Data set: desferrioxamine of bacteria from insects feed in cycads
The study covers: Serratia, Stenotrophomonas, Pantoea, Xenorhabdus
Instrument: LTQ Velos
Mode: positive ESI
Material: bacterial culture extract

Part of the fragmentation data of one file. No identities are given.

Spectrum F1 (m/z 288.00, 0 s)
88.0381:14 102.0578:8 106.0409:33 244.1893:6 270.2220:100

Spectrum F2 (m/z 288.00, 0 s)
88.0378:14 102.0574:8 106.0408:33 244.1887:6 270.2215:100

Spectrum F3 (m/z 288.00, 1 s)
88.0380:13 102.0561:8 106.0425:33 244.1903:6 270.2266:100

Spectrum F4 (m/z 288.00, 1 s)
88.0427:13 102.0604:7 106.0458:31 244.1917:6 270.2404:100

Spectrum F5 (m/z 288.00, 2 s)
88.0409:13 102.0588:7 106.0438:31 244.1895:6 270.2371:100

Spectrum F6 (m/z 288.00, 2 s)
88.0388:13 102.0582:7 106.0430:32 244.1867:6 270.2343:100

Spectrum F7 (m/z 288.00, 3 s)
88.0396:13 102.0589:7 106.0436:32 244.1867:6 270.2327:100

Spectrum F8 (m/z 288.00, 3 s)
88.0369:13 102.0571:7 106.0433:32 244.1873:6 270.2305:100

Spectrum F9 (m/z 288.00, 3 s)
88.0357:13 102.0558:7 106.0425:32 244.1863:6 270.2283:100

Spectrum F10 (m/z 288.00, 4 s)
88.0355:13 102.0552:7 106.0415:33 244.1861:6 270.2267:100

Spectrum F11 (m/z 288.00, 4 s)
88.0363:13 102.0551:7 106.0415:33 244.1857:6 270.2262:100

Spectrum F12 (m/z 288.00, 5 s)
88.0391:13 102.0573:7 106.0442:32 244.1873:6 270.2289:100

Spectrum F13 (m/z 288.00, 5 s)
88.0382:13 102.0558:7 106.0442:32 244.1873:6 270.2280:100

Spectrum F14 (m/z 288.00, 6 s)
88.0382:13 102.0550:7 106.0442:33 244.1875:6 270.2266:100

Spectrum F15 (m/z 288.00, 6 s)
88.0373:13 102.0538:8 106.0441:33 244.1873:6 270.2253:100

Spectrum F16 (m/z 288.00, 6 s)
88.0427:13 102.0609:7 106.0494:32 244.1896:6 270.2306:100

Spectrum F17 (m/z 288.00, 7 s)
88.0422:13 102.0606:7 106.0486:32 244.1887:6 270.2294:100

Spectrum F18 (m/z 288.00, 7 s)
88.0412:13 102.0593:7 106.0475:32 244.1881:6 270.2287:100

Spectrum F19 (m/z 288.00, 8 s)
88.0401:13 102.0574:7 106.0472:32 244.1861:6 270.2266:100

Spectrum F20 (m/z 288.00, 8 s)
88.0409:13 102.0576:7 106.0471:32 244.1872:6 270.2268:100

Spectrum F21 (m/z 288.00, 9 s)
88.0424:13 102.0602:7 106.0474:32 244.1888:6 270.2298:100

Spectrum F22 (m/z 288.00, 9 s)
88.0446:13 102.0632:7 106.0492:31 244.1901:6 270.2341:100

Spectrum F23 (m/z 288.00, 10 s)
88.0495:13 102.0685:7 106.0522:31 244.1941:6 270.2407:100

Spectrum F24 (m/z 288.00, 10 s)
88.0489:13 102.0680:7 106.0522:31 244.1945:6 270.2396:100

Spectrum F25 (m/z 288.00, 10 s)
88.0462:13 102.0677:7 106.0504:31 244.1920:6 270.2373:100

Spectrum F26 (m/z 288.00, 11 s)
88.0443:13 102.0647:7 106.0475:31 244.1901:6 270.2342:100

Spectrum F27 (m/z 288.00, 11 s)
88.0461:13 102.0666:7 106.0498:30 244.1902:6 270.2440:100

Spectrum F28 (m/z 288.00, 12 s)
88.0453:13 102.0660:7 106.0494:31 244.1899:6 270.2426:100

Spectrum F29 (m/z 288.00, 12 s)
88.0434:13 102.0635:7 106.0486:31 244.1881:6 270.2390:100

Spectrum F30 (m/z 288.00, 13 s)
88.0434:13 102.0612:7 106.0479:31 244.1881:6 270.2364:100

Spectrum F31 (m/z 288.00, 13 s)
88.0452:13 102.0618:7 106.0481:31 244.1900:6 270.2359:100

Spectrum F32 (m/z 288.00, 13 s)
88.0421:13 102.0584:7 106.0496:32 244.1880:6 270.2336:100

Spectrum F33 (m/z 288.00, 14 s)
88.0431:13 102.0594:7 106.0508:32 244.1886:6 270.2325:100

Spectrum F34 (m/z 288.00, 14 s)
88.0436:13 102.0600:7 106.0498:32 244.1890:6 270.2307:100

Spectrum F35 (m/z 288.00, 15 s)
88.0424:13 102.0578:7 106.0488:32 244.1907:6 270.2283:100

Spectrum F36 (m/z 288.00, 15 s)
88.0409:13 102.0581:7 106.0486:33 244.1909:6 270.2278:100

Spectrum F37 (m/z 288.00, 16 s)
88.0432:13 102.0600:7 106.0495:32 244.1913:6 270.2257:100

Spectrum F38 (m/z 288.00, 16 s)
88.0442:13 102.0633:7 106.0517:32 244.1922:6 270.2270:100

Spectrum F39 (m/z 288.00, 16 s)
88.0430:13 102.0620:7 106.0517:32 244.1930:6 270.2258:100

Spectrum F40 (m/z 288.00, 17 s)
88.0408:13 102.0592:8 106.0499:33 244.1918:6 270.2246:100

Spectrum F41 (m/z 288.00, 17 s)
88.0407:13 102.0586:8 106.0512:32 244.1927:6 270.2285:100

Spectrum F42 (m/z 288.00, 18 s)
88.0394:13 102.0574:8 106.0497:33 244.1926:6 270.2286:100

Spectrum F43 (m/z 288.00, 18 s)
88.0430:13 102.0625:8 106.0533:33 244.1958:6 270.2307:100

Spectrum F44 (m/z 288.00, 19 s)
88.0431:13 102.0628:8 106.0528:33 244.1951:6 270.2294:100

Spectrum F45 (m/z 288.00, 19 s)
88.0434:13 102.0643:8 106.0526:33 244.1940:6 270.2296:100

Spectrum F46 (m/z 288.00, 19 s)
88.0454:14 102.0618:8 106.0522:33 244.1917:6 270.2275:100

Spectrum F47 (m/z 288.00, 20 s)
88.0446:13 102.0620:8 106.0523:33 244.1932:6 270.2273:100
